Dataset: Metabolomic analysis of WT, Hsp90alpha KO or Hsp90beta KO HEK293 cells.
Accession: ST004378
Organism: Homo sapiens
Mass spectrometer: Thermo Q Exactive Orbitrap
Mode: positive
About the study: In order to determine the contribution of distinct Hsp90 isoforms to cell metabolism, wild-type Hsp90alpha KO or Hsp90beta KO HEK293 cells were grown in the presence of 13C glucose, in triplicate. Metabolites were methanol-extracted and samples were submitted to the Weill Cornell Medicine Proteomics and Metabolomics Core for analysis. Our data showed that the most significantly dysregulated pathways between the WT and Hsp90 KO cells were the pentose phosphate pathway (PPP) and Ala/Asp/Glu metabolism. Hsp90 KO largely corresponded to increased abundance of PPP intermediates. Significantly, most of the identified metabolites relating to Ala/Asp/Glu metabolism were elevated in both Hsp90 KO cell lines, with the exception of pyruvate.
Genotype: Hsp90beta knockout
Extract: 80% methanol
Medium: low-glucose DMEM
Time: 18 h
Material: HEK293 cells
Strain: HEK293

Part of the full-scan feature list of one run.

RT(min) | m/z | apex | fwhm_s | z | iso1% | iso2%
10.10 | 185.092 | 3.6e4 | 11 | - | - | -
10.10 | 536.165 | 3.3e4 | 8 | - | - | -
10.10 | 362.051 | 3.3e4 | 5 | - | - | -
10.10 | 181.162 | 3.3e4 | 12 | - | - | -
10.12 | 620.123 | 1.4e5 | 8 | - | - | -
10.12 | 137.071 | 8.4e4 | 54 | - | - | -
10.12 | 506.124 | 7.7e4 | 6 | - | - | -
10.12 | 507.120 | 7.6e4 | 6 | - | - | -
10.12 | 870.151 | 7.2e4 | 5 | - | - | -
10.12 | 130.123 | 6.3e4 | 14 | - | - | -
10.12 | 158.037 | 5.4e4 | 16 | - | - | -
10.12 | 278.145 | 5.3e4 | 5 | - | - | -
10.12 | 229.227 | 5.2e4 | 8 | - | - | -
10.12 | 75.100 | 4.0e4 | 6 | - | - | -
10.14 | 103.086 | 1.7e5 | 29 | - | - | -
10.14 | 330.009 | 6.8e4 | 6 | - | - | -
10.14 | 165.113 | 6.6e4 | 10 | - | - | -
10.14 | 393.126 | 6.0e4 | 7 | - | - | -
10.16 | 117.066 | 2.5e5 | 10 | - | - | -
10.16 | 194.085 | 1.4e5 | 7 | - | - | -
10.16 | 899.161 | 1.0e5 | 5 | - | - | -
10.16 | 136.075 | 1.0e5 | 16 | - | - | -
10.16 | 190.107 | 9.0e4 | 11 | - | - | -
10.16 | 302.145 | 8.8e4 | 7 | - | - | -
10.16 | 715.126 | 8.6e4 | 11 | - | - | -
10.16 | 264.107 | 7.7e4 | 14 | - | - | -
10.18 | 127.019 | 3.1e5 | 11 | - | - | -
10.18 | 897.163 | 2.9e5 | 7 | - | - | -
10.18 | 272.090 | 2.4e5 | 11 | - | - | -
10.18 | 218.102 | 2.4e5 | 11 | - | - | -
10.18 | 590.113 | 2.2e5 | 11 | - | - | -
10.18 | 108.011 | 2.1e5 | 12 | - | - | -
10.18 | 270.128 | 2.0e5 | 7 | - | - | -
10.18 | 145.044 | 1.9e5 | 6 | - | - | -
10.18 | 876.108 | 1.8e5 | 6 | - | - | -
10.18 | 378.046 | 1.3e5 | 8 | - | - | -
10.18 | 397.105 | 1.3e5 | 12 | - | - | -
10.18 | 393.077 | 1.3e5 | 8 | - | - | -
10.18 | 144.695 | 1.2e5 | 6 | - | - | -
10.18 | 774.145 | 1.1e5 | 9 | - | - | -
10.18 | 190.118 | 1.0e5 | 9 | - | - | -
10.18 | 100.920 | 9.9e4 | 9 | - | - | -
10.18 | 114.055 | 8.9e4 | 8 | - | - | -
10.20 | 465.098 | 2.2e5 | 13 | - | - | -
10.20 | 173.883 | 2.2e5 | 9 | - | - | -
10.20 | 150.084 | 2.1e5 | 12 | - | - | -
10.20 | 134.273 | 1.4e5 | 7 | - | - | -
10.20 | 173.082 | 1.2e5 | 15 | - | - | -
10.20 | 878.105 | 4.5e4 | 9 | - | - | -
10.22 | 152.164 | 2.5e5 | 9 | - | - | -
10.22 | 781.083 | 2.4e5 | 7 | - | - | -
10.22 | 142.238 | 2.4e5 | 9 | - | - | -
10.22 | 789.071 | 2.1e5 | 8 | - | - | -
10.22 | 112.427 | 1.8e5 | 8 | - | - | -
10.22 | 200.607 | 1.6e5 | 9 | - | - | -
10.22 | 75.031 | 1.4e5 | 8 | - | - | -
10.22 | 393.744 | 1.0e5 | 12 | - | - | -
10.24 | 103.799 | 2.4e5 | 12 | - | - | -
10.24 | 265.265 | 8.3e4 | 8 | - | - | -
10.24 | 332.075 | 6.4e4 | 7 | - | - | -
10.24 | 395.024 | 6.4e4 | 14 | - | - | -
10.24 | 80.964 | 5.9e4 | 11 | - | - | -
10.24 | 115.123 | 5.4e4 | 11 | - | - | -
10.24 | 249.054 | 5.2e4 | 8 | - | - | -
10.24 | 72.044 | 3.7e4 | 13 | - | - | -
10.26 | 85.052 | 1.6e5 | 11 | - | - | -
10.26 | 102.091 | 1.4e5 | 45 | - | - | -
10.26 | 172.074 | 8.7e4 | 11 | - | - | -
10.26 | 79.005 | 7.2e4 | 18 | - | - | -
10.26 | 119.363 | 6.2e4 | 7 | - | - | -
10.26 | 78.784 | 6.0e4 | 14 | - | - | -
10.26 | 79.671 | 5.3e4 | 13 | - | - | -
10.28 | 79.228 | 2.0e5 | 15 | - | - | -
10.28 | 79.006 | 1.9e5 | 14 | - | - | -
10.28 | 873.073 | 1.6e5 | 12 | - | - | -
10.28 | 648.061 | 1.6e5 | 11 | - | - | -
10.28 | 79.450 | 1.6e5 | 7 | - | - | -
10.28 | 393.733 | 1.5e5 | 14 | - | - | -
10.28 | 151.089 | 1.4e5 | 12 | - | - | -
10.28 | 93.560 | 1.4e5 | 9 | - | - | -
10.28 | 129.223 | 7.3e4 | 9 | - | - | -
10.28 | 168.900 | 6.5e4 | 11 | - | - | -
10.28 | 287.135 | 6.4e4 | 8 | - | - | -
10.28 | 490.234 | 6.2e4 | 12 | - | - | -
10.28 | 323.163 | 6.1e4 | 11 | - | - | -
10.28 | 106.514 | 5.9e4 | 5 | - | - | -
10.30 | 198.010 | 2.9e5 | 24 | - | - | -
10.30 | 497.058 | 2.9e5 | 14 | - | - | -
10.30 | 550.061 | 2.2e5 | 12 | - | - | -
10.30 | 360.149 | 2.0e5 | 19 | - | - | -
10.30 | 605.060 | 1.6e5 | 13 | 1 | 30 | 95
10.30 | 258.127 | 1.5e5 | 14 | - | - | -
10.30 | 395.047 | 1.5e5 | 12 | - | - | -
10.30 | 344.041 | 1.4e5 | 11 | - | - | -
10.30 | 289.040 | 1.2e5 | 6 | - | - | -
10.32 | 393.050 | 3.0e5 | 17 | - | - | -
10.32 | 283.049 | 2.7e5 | 13 | - | - | -
10.32 | 551.061 | 2.5e5 | 14 | - | - | -
10.32 | 181.037 | 2.3e5 | 13 | - | - | -
10.32 | 79.029 | 2.2e5 | 48 | - | - | -
10.32 | 133.060 | 2.2e5 | 9 | - | - | -
10.32 | 442.059 | 1.9e5 | 17 | - | - | -
10.32 | 872.075 | 1.6e5 | 5 | - | - | -
10.32 | 664.056 | 1.0e5 | 11 | - | - | -
10.32 | 253.648 | 9.8e4 | 7 | - | - | -
10.32 | 413.997 | 9.3e4 | 18 | - | - | -
10.32 | 79.227 | 8.9e4 | 15 | - | - | -
10.34 | 274.091 | 2.4e5 | 13 | - | - | -
10.34 | 287.043 | 2.3e5 | 15 | - | - | -
10.34 | 87.044 | 2.2e5 | 9 | - | - | -
10.34 | 194.009 | 1.3e5 | 14 | - | - | -
10.34 | 658.065 | 1.3e5 | 15 | - | - | -
10.34 | 660.062 | 1.2e5 | 13 | - | - | -
10.34 | 662.059 | 1.2e5 | 14 | - | - | -
10.34 | 314.032 | 1.0e5 | 14 | - | - | -
10.34 | 609.055 | 1.0e5 | 13 | - | - | -
10.34 | 445.054 | 9.9e4 | 7 | - | - | -
10.34 | 874.071 | 9.5e4 | 9 | - | - | -
10.34 | 387.035 | 9.4e4 | 18 | - | - | -
10.34 | 795.057 | 9.0e4 | 8 | - | - | -
10.34 | 216.131 | 8.6e4 | 11 | - | - | -
10.36 | 86.060 | 2.2e5 | 26 | - | - | -
10.36 | 501.051 | 2.1e5 | 18 | - | - | -
10.36 | 101.060 | 1.8e5 | 18 | - | - | -
10.36 | 130.059 | 1.7e5 | 12 | - | - | -
10.36 | 503.049 | 1.6e5 | 8 | - | - | -
10.36 | 450.047 | 1.4e5 | 18 | - | - | -
10.36 | 323.145 | 1.3e5 | 9 | - | - | -
10.36 | 200.007 | 1.1e5 | 24 | - | - | -
10.36 | 273.018 | 1.1e5 | 18 | - | - | -
10.36 | 339.048 | 8.9e4 | 6 | - | - | -
10.36 | 133.105 | 8.7e4 | 35 | - | - | -
10.36 | 711.035 | 5.3e4 | 11 | - | - | -
10.38 | 79.450 | 1.4e5 | 11 | - | - | -
10.38 | 151.096 | 1.1e5 | 44 | - | - | -
10.38 | 525.043 | 1.1e5 | 5 | - | - | -
10.38 | 495.061 | 1.0e5 | 17 | - | - | -
10.38 | 656.068 | 1.0e5 | 11 | - | - | -
10.38 | 384.125 | 9.8e4 | 17 | - | - | -
10.38 | 88.063 | 8.7e4 | 5 | - | - | -
10.38 | 232.043 | 8.0e4 | 12 | - | - | -
10.38 | 720.055 | 7.7e4 | 7 | - | - | -
10.38 | 79.672 | 6.9e4 | 11 | - | - | -
10.38 | 213.142 | 6.7e4 | 6 | - | - | -
10.38 | 290.134 | 6.6e4 | 10 | - | - | -
10.40 | 420.014 | 1.7e5 | 12 | - | - | -
10.40 | 292.102 | 1.2e5 | 7 | - | - | -
10.40 | 156.984 | 1.2e5 | 17 | - | - | -
10.40 | 330.009 | 1.0e5 | 17 | - | - | -
10.40 | 152.070 | 7.1e4 | 10 | - | - | -
10.40 | 112.023 | 6.6e4 | 12 | - | - | -
10.40 | 447.051 | 6.3e4 | 8 | - | - | -
10.41 | 310.113 | 3.1e5 | 10 | - | - | -
10.41 | 389.055 | 1.1e5 | 14 | - | - | -
10.41 | 116.107 | 9.9e4 | 60 | - | - | -
10.41 | 136.089 | 9.6e4 | 31 | - | - | -
10.41 | 723.051 | 9.4e4 | 12 | - | - | -
10.41 | 182.032 | 7.6e4 | 28 | - | - | -
10.41 | 128.107 | 7.4e4 | 25 | - | - | -
10.41 | 173.083 | 6.9e4 | 4 | - | - | -
10.41 | 138.091 | 6.6e4 | 30 | - | - | -
10.41 | 545.029 | 6.0e4 | 11 | - | - | -
10.41 | 294.988 | 3.2e4 | 5 | - | - | -
10.41 | 224.358 | 3.2e4 | 5 | - | - | -
10.43 | 119.089 | 1.2e5 | 21 | - | - | -
10.43 | 316.982 | 1.1e5 | 7 | - | - | -
10.43 | 154.097 | 8.6e4 | 28 | - | - | -
10.43 | 441.996 | 8.0e4 | 10 | - | - | -
10.43 | 404.235 | 7.9e4 | 33 | - | - | -
10.43 | 161.092 | 6.1e4 | 26 | - | - | -
10.43 | 405.104 | 6.0e4 | 16 | - | - | -
10.43 | 117.102 | 3.3e4 | 6 | - | - | -
10.45 | 246.022 | 1.5e5 | 13 | - | - | -
10.45 | 209.987 | 9.0e4 | 11 | - | - | -
10.45 | 196.007 | 8.4e4 | 14 | - | - | -
10.45 | 74.023 | 6.4e4 | 14 | - | - | -
10.47 | 263.146 | 2.9e5 | 31 | - | - | -
10.47 | 189.030 | 2.0e5 | 13 | - | - | -
10.47 | 211.012 | 1.7e5 | 11 | - | - | -
10.47 | 100.076 | 1.6e5 | 29 | - | - | -
10.47 | 295.000 | 1.2e5 | 12 | - | - | -
10.47 | 142.123 | 8.1e4 | 30 | - | - | -
10.47 | 152.049 | 8.0e4 | 10 | - | - | -
10.47 | 291.640 | 8.0e4 | 7 | - | - | -
10.47 | 185.960 | 7.6e4 | 5 | - | - | -
10.47 | 215.157 | 7.0e4 | 14 | - | - | -
10.47 | 172.096 | 6.2e4 | 12 | - | - | -
10.47 | 136.112 | 6.0e4 | 10 | - | - | -
10.47 | 80.948 | 6.0e4 | 12 | - | - | -
10.47 | 163.978 | 5.5e4 | 8 | - | - | -
10.47 | 115.818 | 3.8e4 | 7 | - | - | -
10.47 | 189.087 | 3.4e4 | 6 | - | - | -
10.47 | 451.082 | 2.9e4 | 7 | - | - | -
10.47 | 114.479 | 2.7e4 | 10 | - | - | -
10.47 | 228.045 | 2.6e4 | 5 | - | - | -
10.49 | 72.081 | 2.6e5 | 17 | - | - | -
10.49 | 206.077 | 2.5e5 | 34 | - | - | -
10.49 | 151.071 | 1.7e5 | 10 | - | - | -
10.49 | 333.176 | 1.6e5 | 14 | - | - | -
10.49 | 230.044 | 1.6e5 | 18 | - | - | -
